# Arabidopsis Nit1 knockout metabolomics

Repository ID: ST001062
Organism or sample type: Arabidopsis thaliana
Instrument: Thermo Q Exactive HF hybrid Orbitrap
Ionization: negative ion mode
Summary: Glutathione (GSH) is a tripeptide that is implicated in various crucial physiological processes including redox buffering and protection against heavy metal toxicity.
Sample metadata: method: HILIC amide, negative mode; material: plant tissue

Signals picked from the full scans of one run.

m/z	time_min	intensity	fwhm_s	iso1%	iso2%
127.0026	4.28	1.1e6	8	-	-
86.7561	4.28	1.0e6	7	-	-
116.9274	4.28	8.0e5	3	-	-
159.0289	4.28	7.8e5	6	-	-
390.0367	4.28	6.7e5	2	-	-
300.0170	4.28	6.1e5	4	-	-
400.9450	4.28	6.1e5	6	-	-
299.1137	4.28	6.0e5	3	-	-
135.0288	4.28	4.1e5	3	-	-
154.9976	4.28	4.1e5	2	-	-
303.0361	4.28	4.0e5	4	-	-
60.9918	4.28	3.6e5	6	-	-
91.2588	4.28	3.6e5	5	-	-
583.0597	4.28	3.2e5	5	-	-
447.9595	4.28	2.3e5	5	-	-
503.1958	4.28	2.1e5	6	-	-
68.9968	4.29	5.6e5	8	-	-
80.9153	4.29	2.4e6	2	-	-
78.9173	4.29	2.3e6	2	-	-
67.0176	4.29	5.9e5	7	-	-
61.9783	4.29	4.4e5	8	-	-
180.8122	4.30	4.8e5	2	-	-
84.9918	4.30	4.7e5	7	-	-
173.0224	4.30	3.6e5	6	-	-
173.0509	4.31	1.4e6	6	-	-
339.0933	4.31	1.3e6	19	-	-
259.1188	4.31	8.1e5	2	-	-
238.0284	4.31	7.4e5	9	-	-
143.0295	4.31	6.8e5	9	-	-
173.0197	4.31	6.5e5	3	-	-
837.4839	4.31	6.1e5	4	64	-
129.0444	4.31	4.4e5	3	-	-
129.0206	4.31	7.1e5	5	-	-
176.8165	4.31	6.0e5	3	-	-
204.7911	4.31	4.7e5	3	-	-
172.9687	4.33	6.1e5	3	-	-
206.7886	4.33	4.0e5	3	-	-
68.2356	4.34	1.3e6	5	-	-
67.7361	4.34	1.3e6	5	-	-
815.4998	4.34	1.2e6	3	44	24
